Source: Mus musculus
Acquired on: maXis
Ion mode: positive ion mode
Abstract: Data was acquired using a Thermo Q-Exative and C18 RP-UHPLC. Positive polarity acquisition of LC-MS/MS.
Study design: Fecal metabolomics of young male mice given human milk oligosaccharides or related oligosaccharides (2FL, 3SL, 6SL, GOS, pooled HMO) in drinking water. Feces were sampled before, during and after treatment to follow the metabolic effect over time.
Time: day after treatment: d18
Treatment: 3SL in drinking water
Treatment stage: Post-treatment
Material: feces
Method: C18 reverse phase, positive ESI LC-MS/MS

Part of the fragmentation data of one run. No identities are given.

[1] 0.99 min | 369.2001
mass <- c(110.0715, 144.0818, 149.0594, 150.0586, 150.0901, 162.0537, 163.0596, 168.0790, 204.9664, 220.1328, 237.1534, 247.9335, 262.0255, 315.1692)
int <- c(45, 40, 76, 21, 92, 83, 21, 29, 23, 100, 23, 29, 21, 95)

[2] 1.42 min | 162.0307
mass <- c(79.0572, 80.9472, 89.0399, 95.0490, 107.0475, 116.0493, 117.0321, 133.0523, 134.0623, 134.9429, 134.9590, 143.0356, 144.0448, 145.0474)
int <- c(12, 13, 18, 14, 19, 100, 23, 23, 17, 11, 12, 18, 78, 14)

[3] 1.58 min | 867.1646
mass <- c(246.0070, 264.0176, 282.0278, 453.0602, 454.0632, 455.0638, 457.0539, 471.0704, 472.0733, 473.0753)
int <- c(2, 5, 6, 100, 24, 4, 1, 29, 5, 1)

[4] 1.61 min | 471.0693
mass <- c(120.0800, 146.0595, 162.0546, 188.0701, 230.0394, 262.1166, 264.0160, 282.0264, 379.0362, 395.0314, 397.0479, 399.0592, 423.0283, 469.0283)
int <- c(83, 50, 88, 100, 51, 63, 59, 48, 62, 60, 80, 63, 87, 59)

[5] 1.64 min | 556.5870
mass <- c(162.0535, 163.0584, 190.0468, 207.0735, 208.0601, 246.0120, 255.0075, 264.0154, 273.0212, 282.0272, 352.1863, 453.0642, 510.0258, 527.0286)
int <- c(100, 18, 29, 15, 25, 14, 18, 45, 93, 18, 19, 14, 14, 18)

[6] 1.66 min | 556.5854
mass <- c(120.0774, 141.1013, 162.0541, 190.0484, 208.0601, 264.0154, 273.0200, 274.0264, 282.0274, 347.0955, 350.0331, 359.0423, 453.0609, 510.0252)
int <- c(18, 19, 100, 26, 29, 48, 25, 21, 32, 16, 18, 20, 17, 17)

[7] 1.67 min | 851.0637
mass <- c(229.1583, 230.0414, 231.0450, 231.1674, 232.0445, 234.0899, 436.5200, 437.0818, 438.0822, 439.0738, 440.0743, 457.0811, 644.0090, 645.0133)
int <- c(2, 100, 16, 4, 3, 1, 2, 5, 3, 14, 2, 2, 11, 3)

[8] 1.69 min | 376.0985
mass <- c(130.0516, 136.0729, 162.0553, 195.0372, 195.0700, 235.1418, 238.0116, 256.0506, 282.0266, 309.9893, 312.0130, 328.0006, 362.1345, 376.0996)
int <- c(13, 29, 15, 16, 12, 22, 13, 24, 30, 21, 16, 31, 12, 100)

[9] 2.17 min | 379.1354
mass <- c(136.0744, 171.0768, 173.1293, 200.1220, 204.0874, 216.0878, 217.0937, 218.0992, 223.1594, 240.0890, 246.0978, 258.0972, 286.0918, 379.1339)
int <- c(19, 15, 14, 22, 16, 100, 26, 17, 18, 42, 29, 24, 99, 19)

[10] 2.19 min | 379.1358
mass <- c(91.0586, 110.0703, 200.1255, 204.0829, 216.0864, 216.1123, 223.1545, 234.1241, 240.0879, 246.0962, 258.0978, 286.0953, 313.2099, 379.1366)
int <- c(17, 22, 22, 25, 100, 17, 25, 30, 24, 62, 22, 54, 16, 23)

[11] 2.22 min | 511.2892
mass <- c(112.1094, 116.0713, 120.0809, 129.1362, 130.0825, 136.0797, 155.1201, 213.1252, 216.0938, 311.1096, 365.1422, 437.2089, 494.2624, 511.2873)
int <- c(31, 17, 14, 34, 20, 17, 19, 20, 23, 18, 15, 32, 26, 100)

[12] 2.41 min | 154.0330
mass <- c(84.9667, 101.0423, 102.0298, 104.0478, 105.0478, 127.0442, 128.0487, 130.0622, 131.0333, 132.0444, 140.0360, 145.0513, 146.0600, 146.0895)
int <- c(8, 9, 7, 8, 9, 8, 100, 15, 10, 9, 8, 15, 83, 8)

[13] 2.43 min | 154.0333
mass <- c(45.9934, 89.0402, 90.0485, 91.0530, 95.1228, 116.9288, 117.0555, 118.0636, 128.0486, 129.0506, 130.0648, 145.0528, 146.0598, 147.0643)
int <- c(5, 6, 5, 9, 5, 7, 15, 10, 100, 7, 11, 9, 35, 6)

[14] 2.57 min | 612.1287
mass <- c(146.0602, 230.0116, 231.0143, 248.0222, 249.0251, 266.0324, 267.0357, 284.0425, 335.0471, 421.0699, 422.0727, 423.0733, 439.0799, 440.0844)
int <- c(3, 35, 4, 54, 6, 60, 8, 7, 2, 100, 24, 5, 23, 4)

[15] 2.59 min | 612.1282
mass <- c(146.0582, 202.0170, 230.0118, 231.0168, 248.0214, 249.0243, 266.0326, 267.0363, 284.0424, 335.0464, 421.0694, 422.0721, 439.0792, 440.0838)
int <- c(6, 4, 46, 10, 52, 7, 66, 6, 9, 5, 100, 23, 20, 5)

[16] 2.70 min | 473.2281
mass <- c(102.0570, 110.0731, 129.1012, 159.0741, 167.0704, 187.0710, 187.1446, 200.1390, 201.1217, 215.1358, 231.0638, 232.0656, 244.0916, 367.1093)
int <- c(25, 23, 47, 25, 78, 22, 28, 21, 25, 20, 100, 19, 40, 24)

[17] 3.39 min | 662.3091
mass <- c(136.0770, 173.1277, 398.2032, 453.2104, 455.2242, 467.2256, 497.2360, 499.2513, 520.2237, 541.2605, 581.2552, 617.2775, 618.2822, 662.3069)
int <- c(15, 21, 31, 17, 27, 18, 25, 46, 15, 40, 16, 54, 36, 100)

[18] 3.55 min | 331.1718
mass <- c(129.0982, 144.0745, 160.0755, 163.0554, 211.1451, 227.0580, 227.1348, 245.0658, 251.1742, 259.1501, 260.1531, 269.1920, 329.1932, 331.1698)
int <- c(9, 9, 12, 9, 10, 14, 9, 15, 18, 100, 9, 14, 12, 75)

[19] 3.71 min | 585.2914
mass <- c(116.0711, 120.0800, 122.0592, 126.0552, 138.0545, 166.0496, 167.0526, 170.1175, 210.0737, 251.1381, 263.1376, 295.1646, 541.2621, 585.2900)
int <- c(8, 13, 15, 7, 20, 100, 12, 6, 5, 8, 5, 27, 7, 36)

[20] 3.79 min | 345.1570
mass <- c(120.0830, 132.0802, 136.0072, 172.0271, 190.0379, 192.0990, 207.0960, 228.0997, 273.1661, 274.1697, 275.1655, 331.1270, 334.1432, 343.1706)
int <- c(6, 2, 3, 6, 2, 3, 5, 2, 100, 15, 2, 2, 2, 3)

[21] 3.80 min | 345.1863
mass <- c(105.0708, 116.0715, 120.0805, 154.0160, 172.0281, 207.0925, 208.0468, 215.1248, 264.1253, 271.1337, 273.1660, 274.1700, 275.1696, 345.1873)
int <- c(2, 3, 3, 3, 2, 2, 2, 4, 2, 2, 100, 13, 3, 58)

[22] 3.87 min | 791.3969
mass <- c(86.0966, 177.0545, 178.0549, 215.1353, 237.1569, 299.1457, 362.1801, 383.2095, 385.2003, 407.1919, 408.1968, 411.2331, 435.1855, 475.2124)
int <- c(13, 12, 7, 10, 9, 7, 8, 7, 9, 100, 24, 8, 10, 9)

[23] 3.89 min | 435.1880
mass <- c(86.0974, 106.0710, 134.0655, 149.0590, 159.0442, 180.1028, 181.0481, 181.1061, 184.0732, 322.1035, 361.1798, 433.2012, 433.2540, 435.1887)
int <- c(11, 11, 11, 11, 9, 12, 11, 9, 11, 10, 12, 21, 9, 100)

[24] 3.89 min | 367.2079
mass <- c(107.0869, 114.0936, 120.0801, 132.0807, 145.1001, 165.0645, 194.0364, 235.1209, 272.1104, 309.1546, 319.1771, 339.1290, 365.1893, 367.2077)
int <- c(23, 19, 25, 14, 16, 15, 14, 14, 15, 15, 13, 14, 17, 100)

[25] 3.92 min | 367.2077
mass <- c(110.0718, 112.1105, 116.0711, 120.0796, 130.0653, 131.0837, 133.0996, 145.0988, 152.1515, 221.1022, 309.1581, 365.1892, 365.2435, 367.2092)
int <- c(14, 11, 12, 22, 11, 12, 11, 12, 10, 12, 14, 19, 12, 100)

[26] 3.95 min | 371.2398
mass <- c(107.0842, 255.1156, 259.0356, 276.0412, 279.0629, 287.0342, 290.0562, 291.0633, 308.0639, 319.0579, 323.0911, 351.0863, 369.2224, 371.2399)
int <- c(22, 23, 24, 23, 29, 26, 24, 38, 24, 31, 24, 30, 59, 100)

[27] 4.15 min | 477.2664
mass <- c(120.0824, 228.0459, 229.0748, 247.0827, 333.1787, 351.1822, 352.1870, 369.1929, 370.1978, 405.2455, 406.2484, 451.1651, 475.2658, 477.2655)
int <- c(5, 6, 5, 7, 6, 12, 6, 9, 5, 81, 13, 6, 4, 100)

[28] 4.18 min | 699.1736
mass <- c(177.0524, 180.1004, 215.1354, 263.1332, 369.0635, 370.0675, 371.0673, 387.0749, 388.0755, 397.2502, 593.3364, 654.3894, 696.3953, 697.3483)
int <- c(4, 4, 5, 4, 100, 25, 7, 77, 23, 5, 4, 4, 4, 5)

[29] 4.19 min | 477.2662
mass <- c(120.0809, 187.1463, 241.1145, 249.1072, 333.1733, 347.2095, 351.1823, 369.0640, 369.1950, 405.2441, 406.2506, 419.2614, 475.2719, 477.2673)
int <- c(5, 9, 5, 5, 6, 8, 20, 9, 7, 93, 21, 5, 9, 100)

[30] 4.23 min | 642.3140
mass <- c(147.1133, 161.0653, 162.0522, 166.0571, 177.0484, 197.1243, 280.1674, 281.1299, 327.1340, 352.1779, 431.1595, 453.2364, 639.2940, 642.3136)
int <- c(1, 1, 2, 2, 2, 1, 2, 1, 1, 1, 2, 1, 1, 100)

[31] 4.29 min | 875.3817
mass <- c(120.0828, 177.0530, 178.0501, 199.1789, 209.0765, 250.1429, 301.1591, 323.0883, 515.2701, 598.2280, 600.3693, 649.2931, 873.3598, 875.3820)
int <- c(4, 5, 3, 3, 5, 4, 3, 3, 4, 3, 3, 3, 12, 100)

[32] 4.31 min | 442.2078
mass <- c(107.0873, 110.0702, 137.0589, 138.0618, 145.0309, 177.0536, 179.0708, 201.0540, 250.1420, 256.0580, 267.1690, 323.0913, 324.0947, 422.1570)
int <- c(12, 13, 100, 13, 12, 13, 11, 18, 40, 21, 16, 60, 13, 11)

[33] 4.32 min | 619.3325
mass <- c(250.1077, 277.1170, 331.9541, 363.1909, 391.1859, 393.9686, 413.9759, 415.9723, 455.9855, 475.9891, 477.9862, 540.0049, 541.0094, 558.0148)
int <- c(36, 12, 16, 10, 11, 29, 14, 13, 22, 21, 39, 100, 15, 27)

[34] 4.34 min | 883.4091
mass <- c(137.0586, 267.1693, 268.1706, 323.0903, 324.0920, 422.1586, 423.1603, 439.1864, 440.1891, 493.1945, 589.2533, 617.2434, 618.2483, 883.4067)
int <- c(17, 15, 18, 100, 20, 18, 16, 82, 25, 18, 22, 93, 43, 17)

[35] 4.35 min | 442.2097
mass <- c(114.0882, 120.0817, 137.0593, 145.0275, 159.1198, 177.0528, 179.0720, 197.1324, 250.1416, 259.1465, 267.1720, 323.0897, 439.1940, 440.1761)
int <- c(30, 39, 99, 43, 45, 100, 67, 33, 49, 35, 29, 63, 33, 36)

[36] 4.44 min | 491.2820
mass <- c(136.0754, 145.0993, 247.0861, 333.1724, 351.1843, 352.1815, 369.1937, 407.2505, 419.2599, 420.2638, 421.2663, 457.3033, 475.3175, 491.2809)
int <- c(4, 4, 4, 5, 8, 5, 4, 5, 92, 21, 5, 3, 3, 100)

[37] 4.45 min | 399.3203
mass <- c(109.1009, 110.0697, 119.0825, 121.1006, 161.1322, 199.1492, 265.2108, 346.2759, 363.2974, 364.2837, 366.3024, 381.3084, 397.2156, 397.2537)
int <- c(58, 44, 63, 57, 48, 49, 59, 90, 82, 85, 51, 81, 90, 100)

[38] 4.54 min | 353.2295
mass <- c(91.0551, 107.0860, 131.0865, 134.0968, 145.1002, 147.1114, 149.0963, 175.1435, 176.1216, 241.1226, 281.1365, 318.2421, 351.2105, 353.2270)
int <- c(7, 7, 7, 7, 9, 7, 6, 6, 7, 6, 9, 8, 16, 100)

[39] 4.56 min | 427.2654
mass <- c(116.0704, 135.1149, 137.0565, 144.1235, 159.1179, 183.1201, 187.0256, 187.1438, 193.0937, 213.1208, 279.1115, 319.1961, 425.2470, 427.2644)
int <- c(6, 6, 12, 5, 6, 6, 5, 7, 6, 7, 6, 6, 13, 100)

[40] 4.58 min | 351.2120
mass <- c(91.0510, 130.0639, 131.0874, 142.0711, 157.1013, 177.0910, 180.1002, 199.1369, 219.0671, 220.0274, 294.2404, 332.9809, 349.1915, 351.2119)
int <- c(24, 26, 17, 14, 17, 17, 16, 13, 13, 14, 15, 18, 17, 100)

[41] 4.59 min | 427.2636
mass <- c(109.1025, 115.0874, 121.1012, 137.0591, 145.1002, 147.1154, 157.1024, 159.1159, 293.0756, 335.2335, 338.3048, 367.1733, 425.2480, 427.2649)
int <- c(9, 14, 11, 12, 9, 13, 9, 10, 13, 10, 9, 10, 14, 100)

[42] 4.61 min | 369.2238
mass <- c(133.1041, 143.0848, 145.0996, 157.0983, 169.0961, 171.1162, 173.1381, 187.1486, 237.1612, 253.1894, 353.2520, 367.2067, 367.2488, 369.2228)
int <- c(5, 6, 6, 8, 5, 10, 6, 6, 5, 5, 6, 8, 5, 100)

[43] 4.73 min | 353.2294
mass <- c(119.0871, 129.0688, 133.1042, 145.1040, 147.0475, 147.1142, 159.1168, 185.1326, 199.1510, 213.1615, 269.1047, 287.1097, 351.2097, 353.2283)
int <- c(6, 5, 6, 6, 5, 6, 5, 5, 5, 6, 10, 7, 10, 100)

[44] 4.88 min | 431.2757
mass <- c(95.0827, 105.0668, 133.0987, 145.1000, 161.1313, 199.1455, 216.0979, 235.1374, 239.1793, 293.2233, 351.1791, 383.0825, 429.2554, 431.2746)
int <- c(6, 7, 7, 7, 8, 6, 9, 6, 7, 7, 7, 11, 18, 100)

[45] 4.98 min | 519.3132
mass <- c(169.1320, 171.0931, 181.0946, 197.1065, 197.1269, 199.0871, 200.1419, 215.1171, 227.1533, 328.1997, 447.2918, 448.2950, 449.2981, 519.3130)
int <- c(2, 2, 2, 4, 5, 2, 4, 6, 4, 4, 76, 15, 3, 100)

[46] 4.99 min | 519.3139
mass <- c(129.0654, 158.0824, 197.1054, 197.1268, 199.0849, 215.1164, 227.1523, 328.2008, 389.2497, 447.2925, 448.2956, 449.2973, 517.3500, 519.3135)
int <- c(1, 1, 2, 2, 1, 3, 2, 2, 1, 76, 17, 3, 1, 100)

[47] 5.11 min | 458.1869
mass <- c(105.0690, 148.1196, 165.0900, 269.2186, 317.1766, 318.1788, 333.1474, 335.1882, 336.1933, 337.1934, 351.1766, 353.1986, 354.2047, 371.2078)
int <- c(6, 4, 5, 7, 42, 10, 6, 100, 12, 5, 6, 43, 8, 6)

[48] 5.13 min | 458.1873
mass <- c(171.1204, 225.1067, 267.1533, 291.1523, 317.1767, 318.1823, 333.1537, 335.1877, 336.1884, 344.2594, 353.1993, 354.2034, 455.2577, 456.2643)
int <- c(9, 9, 12, 9, 56, 9, 8, 100, 23, 8, 57, 14, 32, 26)

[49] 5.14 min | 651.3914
mass <- c(177.0501, 245.1118, 313.1275, 335.1851, 337.2314, 357.6656, 487.2727, 488.2713, 567.2297, 579.3663, 580.3727, 585.2385, 649.3947, 651.3917)
int <- c(4, 4, 4, 5, 4, 4, 7, 5, 6, 19, 7, 7, 4, 100)

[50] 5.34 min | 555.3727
mass <- c(103.0726, 117.0902, 120.0803, 130.0825, 131.0699, 161.1343, 166.0870, 225.1534, 277.0870, 278.0947, 319.2356, 455.3098, 463.2367, 553.3393)
int <- c(17, 14, 17, 15, 100, 14, 33, 16, 68, 23, 16, 58, 14, 15)

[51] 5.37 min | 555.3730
mass <- c(103.0751, 120.0824, 131.0693, 142.9391, 166.0835, 173.1293, 277.0890, 353.1940, 355.2708, 455.3144, 513.3538, 514.3690, 553.3154, 553.4002)
int <- c(28, 26, 95, 24, 20, 19, 100, 26, 22, 18, 19, 24, 18, 18)

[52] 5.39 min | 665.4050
mass <- c(93.0690, 110.0735, 163.1138, 184.0954, 351.2206, 353.1890, 373.1911, 443.1974, 473.2976, 593.3840, 594.3889, 627.2841, 636.4087, 665.4069)
int <- c(4, 4, 3, 3, 4, 4, 3, 3, 3, 20, 8, 3, 3, 100)

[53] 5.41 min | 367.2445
mass <- c(95.0865, 119.0818, 121.1002, 147.0859, 149.0938, 209.1338, 235.1054, 283.1644, 299.1496, 332.2920, 335.3831, 365.2269, 365.2617, 367.2434)
int <- c(5, 7, 8, 7, 4, 4, 4, 4, 5, 5, 5, 14, 6, 100)

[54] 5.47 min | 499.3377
mass <- c(119.0840, 139.1106, 150.0872, 159.1196, 173.1286, 209.1151, 313.2090, 333.1480, 337.1996, 413.2648, 453.2605, 481.3262, 497.3222, 499.3358)
int <- c(2, 3, 3, 2, 4, 6, 4, 5, 3, 4, 4, 4, 11, 100)

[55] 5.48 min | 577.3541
mass <- c(177.0536, 237.1036, 317.1248, 333.2425, 373.1541, 494.3431, 495.3510, 503.3193, 504.3222, 505.3344, 506.3361, 507.3370, 575.3384, 577.3537)
int <- c(3, 3, 3, 4, 3, 5, 3, 16, 3, 49, 12, 6, 22, 100)

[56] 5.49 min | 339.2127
mass <- c(109.0993, 119.0846, 123.0803, 133.1039, 135.1137, 149.1265, 159.1127, 180.0981, 228.0484, 246.0018, 264.0183, 282.0262, 337.2324, 339.2137)
int <- c(24, 25, 23, 24, 23, 31, 23, 24, 44, 23, 45, 43, 26, 100)

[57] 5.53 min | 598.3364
mass <- c(144.0453, 146.0598, 162.0542, 163.0575, 180.1010, 190.0487, 191.0529, 205.0984, 208.0596, 209.0633, 225.1652, 337.2530, 355.2628, 356.2651)
int <- c(3, 8, 100, 7, 4, 38, 6, 2, 44, 5, 2, 2, 6, 2)

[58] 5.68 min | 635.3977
mass <- c(95.0897, 145.0988, 246.0354, 335.2146, 337.2325, 357.2776, 443.2563, 447.2947, 563.3760, 563.5011, 564.3788, 565.3809, 566.3804, 635.3964)
int <- c(1, 1, 2, 1, 1, 1, 1, 1, 29, 1, 8, 2, 1, 100)

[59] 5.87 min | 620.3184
mass <- c(230.0420, 231.0439, 331.9525, 351.9604, 393.9701, 413.2648, 414.2661, 415.9690, 455.9877, 475.9928, 477.9885, 540.0065, 558.0144, 620.3174)
int <- c(100, 9, 6, 5, 9, 21, 9, 8, 7, 9, 14, 31, 11, 53)

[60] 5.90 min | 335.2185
mass <- c(131.0844, 133.1046, 145.0581, 147.1149, 151.0777, 191.1172, 199.1454, 202.0160, 210.0466, 217.1376, 240.1388, 281.1089, 333.2028, 335.2161)
int <- c(10, 14, 10, 10, 21, 9, 14, 9, 9, 9, 9, 11, 12, 100)
